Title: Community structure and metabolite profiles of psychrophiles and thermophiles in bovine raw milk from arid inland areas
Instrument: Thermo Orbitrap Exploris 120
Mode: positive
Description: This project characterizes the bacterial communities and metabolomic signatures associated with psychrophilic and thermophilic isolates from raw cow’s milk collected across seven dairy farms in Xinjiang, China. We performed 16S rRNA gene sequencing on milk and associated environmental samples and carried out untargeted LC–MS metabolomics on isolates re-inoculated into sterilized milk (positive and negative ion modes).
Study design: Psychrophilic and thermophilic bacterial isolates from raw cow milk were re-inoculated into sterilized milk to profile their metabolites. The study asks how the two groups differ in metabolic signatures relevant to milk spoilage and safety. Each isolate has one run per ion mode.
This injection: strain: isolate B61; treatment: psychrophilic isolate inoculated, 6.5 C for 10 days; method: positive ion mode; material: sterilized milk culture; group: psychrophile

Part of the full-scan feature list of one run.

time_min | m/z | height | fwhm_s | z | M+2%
6.75 | 191.143 | 1.2e5 | 3 | - | -
6.75 | 512.417 | 1.2e5 | 12 | - | -
6.75 | 552.433 | 1.2e5 | 5 | - | -
6.75 | 628.500 | 1.2e5 | 6 | - | -
6.76 | 666.507 | 4.3e5 | 15 | 1 | -
6.76 | 302.269 | 3.8e5 | 3 | - | -
6.76 | 815.699 | 3.5e5 | 21 | 1 | -
6.76 | 852.407 | 2.6e5 | 4 | - | -
6.76 | 784.585 | 2.2e5 | 6 | - | -
6.76 | 778.565 | 1.7e5 | 2 | - | -
6.76 | 602.523 | 1.7e5 | 19 | - | -
6.76 | 457.323 | 1.7e5 | 3 | - | -
6.76 | 371.222 | 1.5e5 | 3 | - | -
6.76 | 424.278 | 1.4e5 | 6 | - | -
6.76 | 584.474 | 1.2e5 | 6 | - | -
6.76 | 129.066 | 1.2e5 | 2 | - | -
6.77 | 814.688 | 4.0e5 | 64 | - | -
6.77 | 971.458 | 1.7e5 | 8 | - | -
6.77 | 468.390 | 1.5e5 | 7 | - | -
6.77 | 139.963 | 1.5e5 | 6 | - | -
6.77 | 217.990 | 1.5e5 | 4 | - | -
6.77 | 382.441 | 1.4e5 | 8 | - | -
6.77 | 244.264 | 1.4e5 | 18 | - | -
6.77 | 339.232 | 1.4e5 | 2 | - | -
6.77 | 283.264 | 1.3e5 | 3 | - | -
6.77 | 730.540 | 1.1e5 | 2 | - | -
6.77 | 280.264 | 3.3e5 | 4 | - | -
6.77 | 717.526 | 3.0e5 | 14 | - | -
6.77 | 190.050 | 2.6e5 | 3 | - | -
6.77 | 269.248 | 2.5e5 | 3 | - | -
6.77 | 800.618 | 2.3e5 | 17 | - | -
6.77 | 801.685 | 2.3e5 | 12 | - | -
6.77 | 379.084 | 2.3e5 | 2 | - | -
6.77 | 782.821 | 1.4e5 | 2 | - | -
6.77 | 840.207 | 1.4e5 | 2 | - | -
6.77 | 762.598 | 1.4e5 | 9 | - | -
6.77 | 393.241 | 1.4e5 | 4 | - | -
6.77 | 393.205 | 1.4e5 | 2 | - | -
6.77 | 314.342 | 1.3e5 | 2 | - | -
6.77 | 410.350 | 1.2e5 | 16 | - | -
